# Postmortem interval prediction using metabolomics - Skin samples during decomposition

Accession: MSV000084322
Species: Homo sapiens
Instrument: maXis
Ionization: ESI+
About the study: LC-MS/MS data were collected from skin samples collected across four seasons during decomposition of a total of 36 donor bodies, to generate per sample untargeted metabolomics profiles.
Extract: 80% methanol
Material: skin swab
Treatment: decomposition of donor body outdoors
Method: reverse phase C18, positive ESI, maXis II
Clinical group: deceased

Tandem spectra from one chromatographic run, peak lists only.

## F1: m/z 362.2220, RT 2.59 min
#m/z | Rel. Int.
163.0766 | 100
362.2183 | 31
163.0193 | 24
360.1951 | 23
164.0735 | 21
85.0522 | 19
335.0946 | 18
112.0641 | 18
105.0408 | 16
302.2014 | 15

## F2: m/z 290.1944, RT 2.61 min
#m/z | Rel. Int.
230.1746 | 100
102.0595 | 70
173.0670 | 58
272.1890 | 58
174.0797 | 56
172.1270 | 45
174.0421 | 42
179.0598 | 40
183.1006 | 40
228.1488 | 37

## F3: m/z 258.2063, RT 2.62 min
#m/z | Rel. Int.
258.2049 | 100
198.1891 | 20
180.1725 | 16
240.1449 | 7
197.0559 | 6
241.2094 | 6
181.1775 | 6
203.0800 | 6
181.1498 | 5
96.0687 | 5

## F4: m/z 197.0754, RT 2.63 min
#m/z | Rel. Int.
105.0579 | 100
105.0719 | 100
95.0669 | 95
179.0345 | 60

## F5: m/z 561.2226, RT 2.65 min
#m/z | Rel. Int.
387.1341 | 100
231.0533 | 23
388.1432 | 20
249.0652 | 16
388.0802 | 8
307.0859 | 6
213.0452 | 6
263.0752 | 5
167.0781 | 5
299.0229 | 5

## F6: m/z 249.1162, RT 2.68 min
#m/z | Rel. Int.
206.0896 | 100
214.1219 | 76
89.0548 | 69
177.0907 | 69
221.1241 | 67
188.0809 | 53
187.0721 | 44
189.0813 | 39
232.1035 | 38
204.0769 | 36

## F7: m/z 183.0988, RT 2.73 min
#m/z | Rel. Int.
183.0964 | 100
103.0635 | 44
166.1077 | 38
156.1421 | 36
159.9516 | 29
101.0646 | 27
95.0327 | 22
165.0493 | 21

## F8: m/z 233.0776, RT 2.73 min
#m/z | Rel. Int.
217.1049 | 100
169.0825 | 96
105.0566 | 93
215.0613 | 93
196.1325 | 81
215.1106 | 63
186.1792 | 60
214.1525 | 60
197.1215 | 56
216.0247 | 49

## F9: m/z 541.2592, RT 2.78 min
#m/z | Rel. Int.
541.2552 | 100
539.2676 | 93
181.0482 | 30
343.1122 | 14
412.2460 | 12
165.0937 | 11
199.0686 | 11
504.2235 | 11
518.2759 | 10
183.0314 | 10

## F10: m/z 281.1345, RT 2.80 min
#m/z | Rel. Int.
195.0270 | 100
112.0916 | 94
149.0284 | 75
247.1019 | 73
171.1076 | 59
93.0714 | 58
195.1741 | 52
241.1401 | 52
262.1754 | 50
148.0592 | 49

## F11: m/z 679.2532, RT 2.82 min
#m/z | Rel. Int.
365.1324 | 100
337.1046 | 40
366.1331 | 23
338.1112 | 19
337.0214 | 10
105.0597 | 10
366.0992 | 9
324.1046 | 8
275.1526 | 8
165.0502 | 7

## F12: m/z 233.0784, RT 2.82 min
#m/z | Rel. Int.
233.0778 | 100
215.1270 | 11

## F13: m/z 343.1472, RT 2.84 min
#m/z | Rel. Int.
163.0775 | 100
105.0346 | 25
325.1013 | 21
341.1891 | 16
300.1330 | 14
341.1206 | 13
181.0473 | 12
85.0585 | 11
99.0478 | 10
238.1846 | 10

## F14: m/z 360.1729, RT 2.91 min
#m/z | Rel. Int.
163.0764 | 100
164.0773 | 40
342.1567 | 38
148.0622 | 29
105.0339 | 24
358.2158 | 22
181.0882 | 17
109.1043 | 17
342.1879 | 17
343.1605 | 17

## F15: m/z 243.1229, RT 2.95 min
#m/z | Rel. Int.
243.1265 | 100
225.1156 | 22
197.1276 | 11
143.0987 | 10
137.0647 | 9
161.0932 | 9
147.0850 | 9
183.1362 | 9
133.0888 | 9
189.1020 | 9

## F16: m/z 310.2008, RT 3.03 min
#m/z | Rel. Int.
123.0828 | 100
130.1155 | 83
93.0673 | 71
263.1147 | 68
250.1787 | 60
99.0435 | 57
273.0344 | 57
292.2020 | 57
219.1618 | 52
274.1140 | 49

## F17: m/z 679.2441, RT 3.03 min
#m/z | Rel. Int.
365.1398 | 100
337.1055 | 53
366.1396 | 42
338.1064 | 17
367.1475 | 10
325.1620 | 6
182.1046 | 6
403.1150 | 6
446.2067 | 6
413.1773 | 6

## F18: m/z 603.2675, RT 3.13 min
#m/z | Rel. Int.
415.1644 | 100
227.0546 | 19
416.1730 | 17
245.0695 | 15
263.0796 | 14
416.1064 | 7
255.0883 | 7
365.1389 | 6
417.1749 | 5
167.0683 | 5

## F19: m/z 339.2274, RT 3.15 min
#m/z | Rel. Int.
337.1041 | 100
339.2270 | 80
321.2211 | 64
275.2066 | 13
303.1981 | 12
276.2117 | 11
337.2094 | 10
133.0861 | 10
211.1192 | 10
219.0108 | 10

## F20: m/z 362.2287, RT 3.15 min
#m/z | Rel. Int.
163.0755 | 100
172.1344 | 92
105.0331 | 32
360.2249 | 30
203.1208 | 28
291.1931 | 28
133.0843 | 28
184.1319 | 26
325.1995 | 25
183.1151 | 25

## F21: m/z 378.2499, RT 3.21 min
#m/z | Rel. Int.
378.2481 | 100
189.1140 | 53
376.2377 | 25
265.0740 | 23
302.1898 | 22
112.1178 | 19
100.0704 | 19
155.0906 | 18
102.0961 | 18
144.1133 | 18

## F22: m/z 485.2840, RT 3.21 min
#m/z | Rel. Int.
313.1747 | 100
172.1362 | 33
314.1887 | 31
226.1549 | 26
182.1467 | 23
199.0884 | 20
137.0920 | 19
300.0490 | 19
424.2600 | 19
469.1519 | 19

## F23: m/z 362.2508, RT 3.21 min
#m/z | Rel. Int.
163.0766 | 100
362.2554 | 100
172.1254 | 64
344.2396 | 64
309.2071 | 61
199.1421 | 43
342.2578 | 41
345.2143 | 38
99.0804 | 35
105.0283 | 33

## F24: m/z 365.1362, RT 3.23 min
#m/z | Rel. Int.
365.1368 | 100
363.1529 | 10
363.2534 | 8
161.0927 | 8
349.1780 | 7
348.1671 | 7
349.2110 | 7
168.1010 | 6
182.0711 | 6
345.2420 | 6

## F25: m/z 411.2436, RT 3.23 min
#m/z | Rel. Int.
411.2477 | 100
409.1414 | 29
409.1806 | 23
223.1417 | 17
409.2346 | 16
365.2454 | 15
323.2416 | 13
366.2516 | 13
327.1649 | 13
167.0599 | 12

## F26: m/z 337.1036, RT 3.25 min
#m/z | Rel. Int.
319.1782 | 100
167.1030 | 75
287.0786 | 70
277.1023 | 63
246.1519 | 60
167.0600 | 59
277.1941 | 59
142.1180 | 53
318.1136 | 53
306.2063 | 52

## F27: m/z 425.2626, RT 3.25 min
#m/z | Rel. Int.
425.2675 | 100
183.0994 | 27
235.0948 | 22
423.2677 | 22
237.1577 | 20
203.1225 | 18
423.1789 | 17
388.1810 | 16
118.0990 | 16
391.2347 | 15

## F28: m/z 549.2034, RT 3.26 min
#m/z | Rel. Int.
337.1041 | 100
233.0763 | 12
338.1060 | 10
181.0482 | 5
337.1634 | 5
338.0782 | 5
530.1996 | 4
302.1255 | 4
271.1239 | 3
205.1374 | 3

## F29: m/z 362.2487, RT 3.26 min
#m/z | Rel. Int.
163.0768 | 100
105.0330 | 20
164.0797 | 17
291.1800 | 16
211.1349 | 14
310.2198 | 13
111.0843 | 12
143.0619 | 12
177.0945 | 12
227.0332 | 11

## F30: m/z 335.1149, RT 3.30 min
#m/z | Rel. Int.
285.0584 | 100
315.1851 | 69
333.1619 | 61
105.0089 | 58
318.2084 | 58
333.2526 | 58
127.0760 | 52
148.9382 | 52
105.0209 | 49
150.0427 | 48

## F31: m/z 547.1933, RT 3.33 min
#m/z | Rel. Int.
337.1020 | 100
233.0780 | 32
338.1019 | 19
545.3030 | 13
302.2297 | 12
234.0849 | 8
251.1050 | 8
317.1258 | 7
201.1141 | 7
322.2130 | 7

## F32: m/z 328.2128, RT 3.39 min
#m/z | Rel. Int.
328.2117 | 100
184.1321 | 15
210.1290 | 12
214.1091 | 12
196.1052 | 11
249.1976 | 11
309.1923 | 10
249.1366 | 10
163.0818 | 10
310.2237 | 10

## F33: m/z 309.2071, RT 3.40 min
#m/z | Rel. Int.
290.2205 | 100
291.1934 | 94
192.1483 | 44
273.1649 | 43
275.1998 | 43
123.0721 | 42
151.1087 | 35
290.1831 | 34
130.0560 | 30
197.2542 | 30

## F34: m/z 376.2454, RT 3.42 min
#m/z | Rel. Int.
376.2480 | 100
149.0559 | 12
130.1164 | 5
271.0633 | 4
181.0607 | 4
195.1021 | 4
311.2003 | 4
374.2214 | 4
151.1081 | 4
162.0333 | 4

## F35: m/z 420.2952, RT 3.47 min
#m/z | Rel. Int.
420.2966 | 100
404.2303 | 24
402.2754 | 22
229.1452 | 21
418.2786 | 20
418.2383 | 19
167.0716 | 14
402.2333 | 13
149.0637 | 12
402.1693 | 12

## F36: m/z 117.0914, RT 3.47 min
#m/z | Rel. Int.
117.0946 | 100
89.0551 | 8

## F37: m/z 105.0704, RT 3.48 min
#m/z | Rel. Int.
105.0676 | 100
105.0335 | 30
105.0127 | 7
105.3523 | 2

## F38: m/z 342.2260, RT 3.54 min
#m/z | Rel. Int.
163.0767 | 100
342.2311 | 68
105.0373 | 30
323.1881 | 14
171.1131 | 13
282.2082 | 13
164.0742 | 12
188.1274 | 11
163.0415 | 11
340.2097 | 11

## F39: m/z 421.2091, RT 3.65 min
#m/z | Rel. Int.
98.9827 | 100
211.1020 | 25
419.1249 | 7
233.0749 | 7
191.0704 | 7
98.9580 | 6
419.1977 | 6
230.1685 | 6
89.0574 | 6
175.0732 | 5

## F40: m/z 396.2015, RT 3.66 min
#m/z | Rel. Int.
396.1959 | 100
193.0506 | 16
165.0528 | 14
378.2011 | 14
394.2323 | 11
172.1170 | 10
221.1307 | 9
394.1772 | 9
194.1037 | 9
98.9821 | 8

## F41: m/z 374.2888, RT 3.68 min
#m/z | Rel. Int.
374.2879 | 100
149.0609 | 23
372.2186 | 20
210.1165 | 19
372.2885 | 19
227.1200 | 16
354.2340 | 16
254.1025 | 15
206.1182 | 14
262.1231 | 13

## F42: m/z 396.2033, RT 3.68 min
#m/z | Rel. Int.
396.2020 | 100
172.1231 | 19
394.2473 | 12
394.2051 | 10
154.1224 | 8
378.2050 | 7
193.0593 | 7
225.0928 | 7
179.0693 | 7
197.0777 | 7

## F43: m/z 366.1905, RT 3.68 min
#m/z | Rel. Int.
366.1923 | 100
364.2245 | 32
283.1758 | 29
364.2663 | 26
177.0936 | 25
349.1628 | 25
203.1346 | 23
293.2064 | 21
157.0922 | 20
348.1735 | 19

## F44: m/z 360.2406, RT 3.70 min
#m/z | Rel. Int.
163.0754 | 100
105.0335 | 37
246.1731 | 31
196.1349 | 21
164.0759 | 18
358.2968 | 16
100.0289 | 16
291.2024 | 14
342.2300 | 14
344.2275 | 12

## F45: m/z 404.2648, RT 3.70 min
#m/z | Rel. Int.
404.2609 | 100
118.0506 | 57
184.1291 | 22
218.1378 | 18
163.0774 | 13
293.2222 | 10
386.2422 | 10
260.1507 | 10
369.2041 | 9
117.0559 | 9

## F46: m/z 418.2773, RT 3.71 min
#m/z | Rel. Int.
416.3034 | 100
132.0616 | 57
232.1576 | 52
400.2401 | 37
241.1231 | 27
335.1195 | 24
287.1562 | 23
306.1560 | 23
383.2446 | 22
400.2839 | 22

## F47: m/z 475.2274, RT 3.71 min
#m/z | Rel. Int.
458.2572 | 100
473.2503 | 89
172.1345 | 83
249.1124 | 72
291.2190 | 59
472.3298 | 59
473.3130 | 59
473.2885 | 59
226.1395 | 58
251.1193 | 57

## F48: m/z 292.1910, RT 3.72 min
#m/z | Rel. Int.
275.1856 | 100
274.2202 | 86
105.0669 | 85
178.0852 | 77
194.1358 | 75
172.1395 | 71
232.1335 | 67
105.0332 | 62
290.2276 | 62
273.1896 | 59

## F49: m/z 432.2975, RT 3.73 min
#m/z | Rel. Int.
432.2960 | 100
233.0755 | 62
146.0831 | 41
430.2354 | 38
430.2929 | 31
396.2709 | 17
303.1520 | 14
221.1204 | 14
318.1993 | 14
142.1194 | 13

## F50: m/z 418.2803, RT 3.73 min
#m/z | Rel. Int.
418.2766 | 100
416.2599 | 75
416.2908 | 70
221.1195 | 62
106.0874 | 56
222.1157 | 36
132.0712 | 32
97.0691 | 32
382.2595 | 32
125.0993 | 30

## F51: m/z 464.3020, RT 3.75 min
#m/z | Rel. Int.
464.3022 | 100
446.2674 | 8
446.2864 | 7
428.2709 | 7
462.2841 | 6
446.2039 | 3
235.1605 | 3
428.2340 | 3
461.2353 | 3
447.2400 | 3

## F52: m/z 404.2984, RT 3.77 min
#m/z | Rel. Int.
404.2990 | 100
163.0822 | 19
402.2820 | 18
366.2529 | 18
175.1498 | 16
213.1545 | 16
233.0684 | 14
258.1650 | 14
295.1774 | 14
247.0897 | 13

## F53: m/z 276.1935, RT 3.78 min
#m/z | Rel. Int.
274.2400 | 100
274.2230 | 91
200.1967 | 90
274.1942 | 64
181.1592 | 40
256.2031 | 39
155.1116 | 38
257.2319 | 36
105.0651 | 33
130.0506 | 32

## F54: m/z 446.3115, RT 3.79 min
#m/z | Rel. Int.
446.3076 | 100
160.0960 | 37
332.2076 | 21
260.1779 | 7
428.2967 | 7
444.2908 | 7
311.2088 | 5
142.0874 | 5
227.1300 | 4
161.0977 | 4

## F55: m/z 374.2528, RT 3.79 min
#m/z | Rel. Int.
356.2404 | 100
338.2264 | 46
296.2179 | 42
372.2729 | 40
184.1302 | 28
173.0970 | 23
357.2386 | 20
149.0934 | 17
357.1383 | 16
198.1477 | 14

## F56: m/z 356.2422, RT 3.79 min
#m/z | Rel. Int.
356.2433 | 100
244.1369 | 27
354.2261 | 23
244.1607 | 21
338.2377 | 18
338.2047 | 18
296.2182 | 16
354.2583 | 15
99.0826 | 13
354.1965 | 12

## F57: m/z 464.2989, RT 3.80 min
#m/z | Rel. Int.
464.3052 | 100
446.2855 | 21
253.1515 | 20
462.2453 | 16
462.2875 | 15
340.1090 | 15
233.0806 | 14
298.2015 | 13
418.2818 | 10
256.1569 | 10

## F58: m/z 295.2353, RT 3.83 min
#m/z | Rel. Int.
295.2387 | 100
277.2251 | 19
278.2218 | 7
249.2366 | 3
209.1165 | 2
180.1601 | 1
179.1470 | 1
279.2150 | 1
293.2307 | 1
83.0626 | 1

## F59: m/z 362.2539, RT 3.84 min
#m/z | Rel. Int.
163.0777 | 100
362.2552 | 84
244.1504 | 37
360.2410 | 29
208.1353 | 26
246.1408 | 22
164.0797 | 21
105.0347 | 20
196.1327 | 20
291.1927 | 18

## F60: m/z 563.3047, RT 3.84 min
#m/z | Rel. Int.
563.3003 | 100
349.1884 | 17
337.1066 | 12
561.3226 | 10
560.3208 | 8
560.2787 | 8
351.1515 | 7
544.2845 | 7
352.1285 | 6
263.0662 | 6
